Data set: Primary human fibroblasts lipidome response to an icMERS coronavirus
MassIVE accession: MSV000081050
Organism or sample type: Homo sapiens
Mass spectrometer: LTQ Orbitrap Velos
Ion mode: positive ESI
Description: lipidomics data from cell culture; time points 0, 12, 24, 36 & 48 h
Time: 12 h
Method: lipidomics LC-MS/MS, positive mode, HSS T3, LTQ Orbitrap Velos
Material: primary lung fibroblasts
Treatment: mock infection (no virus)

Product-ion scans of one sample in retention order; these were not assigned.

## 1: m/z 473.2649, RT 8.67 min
m/z	int
464.928	21
456.211	46
455.343	100
437.978	18
433.284	8
431.318	12
426.823	12
417.463	42
413.090	34
400.282	24
399.310	19
397.487	8
391.201	10
387.967	8
377.146	9
374.216	16
373.160	19
371.290	39
356.180	9
353.331	11
343.346	12
330.269	9
317.283	10
307.259	8
265.130	11
250.135	9
225.278	12
167.183	10

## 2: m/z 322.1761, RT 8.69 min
m/z	int
305.218	51
304.271	100
303.321	12
295.262	6
294.353	6
286.147	8
278.105	7
277.128	24
276.192	4
275.209	4
271.120	6
266.189	65
265.209	7
262.863	13
262.182	16
241.260	5
218.223	4
210.231	5
200.195	8
195.095	7
139.118	6
120.009	6

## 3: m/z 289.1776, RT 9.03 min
m/z	int
271.229	100
261.253	26
245.253	6
243.287	16
233.179	6
231.197	12
230.207	5
229.141	6
219.125	6
214.208	4
189.114	5
167.107	6
163.025	4
151.123	8
149.095	6
107.043	14
106.023	73

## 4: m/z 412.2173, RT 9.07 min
m/z	int
404.228	6
395.287	100
394.299	51
393.237	29
380.363	4
377.443	8
368.033	4
367.378	21
366.680	18
354.269	7
353.304	8
352.263	13
350.245	5
340.666	8
338.223	11
337.316	7
329.278	19
311.010	22
301.274	8
283.106	5
258.248	4
233.229	5
214.265	6
177.085	5
88.116	5

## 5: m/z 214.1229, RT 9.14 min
m/z	int
197.083	60
196.083	100
187.037	17
185.963	6
182.138	45
179.183	32
178.184	11
172.110	31
170.176	42
158.043	58
156.081	15
154.168	22
135.050	12
129.101	6
121.124	13
114.025	46
103.109	8
100.067	8
70.091	5

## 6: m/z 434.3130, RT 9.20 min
m/z	int
425.396	15
417.341	10
416.392	100
415.423	6
402.281	6
391.038	7
389.158	12
388.262	5
376.123	25
375.115	6
374.067	7
334.857	11
324.997	6
323.004	16
320.954	6
299.208	5
225.283	5
165.064	4
153.094	5
123.083	5

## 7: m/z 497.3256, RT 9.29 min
m/z	int
488.382	29
481.028	12
480.378	100
479.353	70
469.409	22
461.827	11
461.206	30
452.300	38
441.262	20
439.304	35
437.399	34
435.251	10
415.098	14
412.229	21
410.228	99
388.175	23
383.088	11
357.221	21
309.122	18
283.210	15
280.976	10
265.175	12
252.268	13
235.058	10
219.040	10
171.068	10
148.931	11
128.889	12

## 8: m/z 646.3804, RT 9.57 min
m/z	int
629.396	6
628.445	8
601.396	100
600.425	6
529.452	12
511.496	4
401.273	22
201.039	7

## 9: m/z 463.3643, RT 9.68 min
m/z	int
446.819	6
446.206	67
445.388	27
442.195	8
431.165	8
419.157	7
418.079	5
417.428	8
408.158	5
407.207	36
405.137	21
404.245	7
403.210	15
390.410	5
376.275	100
371.319	18
361.141	8
346.202	7
343.334	6
312.763	8
303.328	5
231.157	4
228.143	5
167.142	6
158.998	5
138.168	6
137.085	5
123.004	5

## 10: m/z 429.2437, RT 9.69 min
m/z	int
412.218	100
371.960	6
371.162	8
363.911	4
361.770	5
359.669	5
359.028	39
351.112	4
341.017	32
208.954	28
202.080	6
185.125	5
155.047	4
149.044	9
98.984	44

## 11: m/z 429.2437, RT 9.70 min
m/z	int
412.281	100
411.379	8
371.229	5
341.079	12
318.947	10

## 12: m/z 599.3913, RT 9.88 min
m/z	int
591.064	23
582.463	27
581.131	20
569.038	9
557.328	8
555.973	8
554.666	49
552.528	11
541.444	35
513.697	7
499.455	43
481.270	7
467.339	31
443.043	14
438.282	8
410.327	30
392.453	7
383.194	12
379.262	17
371.079	8
342.952	6
327.266	6
325.286	8
311.278	11
302.295	10
298.192	100
216.129	54
184.112	42

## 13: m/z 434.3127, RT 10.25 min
m/z	int
428.353	5
417.325	35
416.317	45
413.259	4
402.473	12
399.284	7
392.366	7
390.291	8
389.227	100
388.266	16
385.322	4
383.314	5
378.395	5
376.210	34
372.226	5
371.230	8
348.945	6
343.236	6
334.288	6
324.912	7
322.978	32
320.969	6
279.171	4
209.209	6
183.068	6
172.051	6

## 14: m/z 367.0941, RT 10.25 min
m/z	int
247.073	100
160.043	6
149.060	6
128.953	4

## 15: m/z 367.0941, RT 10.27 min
m/z	int
350.289	4
349.397	33
340.079	29
335.261	4
325.159	7
322.967	7
321.199	7
308.965	89
307.158	9
293.245	4
279.208	5
247.073	100
197.114	5
160.029	7

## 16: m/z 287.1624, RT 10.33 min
m/z	int
262.165	5
261.308	5
258.135	9
257.276	6
256.172	10
255.219	17
245.165	27
243.214	100
242.114	10
241.272	14
229.217	17
228.063	10
227.256	54
225.199	5
217.090	7
215.109	12
213.204	6
210.939	6
205.019	11
201.191	22
191.198	10
189.105	20
177.115	15
165.097	9
149.080	5
147.017	7
145.019	6
128.948	19

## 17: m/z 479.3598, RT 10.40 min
m/z	int
479.366	6
419.842	6
405.029	6
402.238	40
392.254	100
374.243	27
357.289	5
308.197	28
268.853	5
233.066	6
217.112	5
180.833	5
102.128	10

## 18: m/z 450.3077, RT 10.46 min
m/z	int
433.385	12
432.426	21
418.387	8
405.432	4
392.284	100
389.427	4
377.274	6
364.961	7
247.159	4

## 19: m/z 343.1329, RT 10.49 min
m/z	int
325.303	8
283.195	4
240.255	10
223.066	100
221.086	20
104.980	42

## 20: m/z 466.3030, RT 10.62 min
m/z	int
375.252	35
337.187	14
320.184	5
319.176	4
291.194	100
253.130	5
236.127	8
235.119	9

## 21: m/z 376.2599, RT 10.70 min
m/z	int
368.240	8
361.381	6
359.276	49
358.260	86
357.441	15
349.934	8
341.289	7
334.972	11
332.215	10
331.211	36
330.307	9
319.328	7
313.300	32
306.208	15
304.198	9
302.170	35
295.332	8
294.269	10
293.237	100
292.178	38
291.249	15
275.210	18
274.126	11
271.308	10
259.100	10
229.179	7
209.131	12
113.019	7

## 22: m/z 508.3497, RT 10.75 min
m/z	int
499.339	35
491.271	22
490.434	100
489.826	39
483.245	25
482.223	31
478.194	18
466.876	14
465.107	28
464.157	17
450.258	14
448.274	63
444.733	26
438.403	22
435.439	30
423.032	45
421.362	27
414.447	31
393.298	41
358.079	17
343.898	16
340.155	14
317.130	15
245.997	24
220.870	14
212.152	15
173.140	16
131.920	18

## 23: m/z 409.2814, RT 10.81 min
m/z	int
409.282	11
392.317	45
391.270	100
374.379	9
366.169	10
365.444	14
364.327	5
363.286	17
361.418	6
353.272	14
350.226	14
349.158	23
335.262	7
331.268	10
324.969	5
311.288	7
310.348	6
309.227	6
308.066	5
295.167	10
293.254	10
265.241	5
237.159	6
211.188	9
181.993	5
179.066	11
177.015	10
149.082	6

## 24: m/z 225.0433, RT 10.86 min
m/z	int
211.008	9
209.029	38
207.174	5
184.969	6
184.889	9
166.957	100
105.033	24

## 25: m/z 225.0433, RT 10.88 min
m/z	int
211.085	9
208.972	100
207.148	70
197.170	10
193.223	10
189.209	15
181.088	5
179.177	12
167.111	12
165.167	7
163.175	5
153.128	9
150.986	15
149.130	13
137.162	9
135.081	4
125.092	7
123.030	17
105.095	19

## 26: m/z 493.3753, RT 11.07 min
m/z	int
487.528	8
484.962	10
484.232	6
479.549	4
476.260	24
475.353	50
473.021	5
470.315	7
462.848	7
452.264	4
449.176	6
448.387	50
435.090	16
433.292	20
431.111	5
430.186	5
419.447	6
417.330	11
405.233	5
392.330	100
349.359	6
341.228	9
325.313	6
323.242	5
314.916	7
269.016	7
118.156	8
102.096	37

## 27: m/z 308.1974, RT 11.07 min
m/z	int
308.197	63
291.159	8
290.199	6
281.153	7
281.117	99
280.109	9
264.115	10
263.107	19
253.122	9
253.086	21
237.091	7
236.085	5
235.076	18
225.091	5
224.980	4
224.140	77
207.113	100
187.077	5
159.045	4
128.954	7
123.055	6
102.091	8

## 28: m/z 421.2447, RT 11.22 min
m/z	int
376.328	69
375.317	7
337.196	19
319.212	100

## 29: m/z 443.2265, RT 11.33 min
m/z	int
426.142	49
425.246	100
407.454	19
404.959	17
399.415	45
398.343	33
397.234	14
396.193	64
386.193	20
383.298	51
362.932	20
358.136	15
351.260	23
321.144	23
302.321	19
297.224	15
282.882	38
281.254	14
278.135	16
255.149	34
233.030	19
227.114	19
215.166	17
208.994	14
199.202	22
155.093	26
128.859	23
117.878	16

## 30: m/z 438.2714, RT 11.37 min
m/z	int
422.374	100
421.225	22
394.352	44
393.397	11
392.743	4
383.353	4
381.353	4
379.321	7
350.971	5
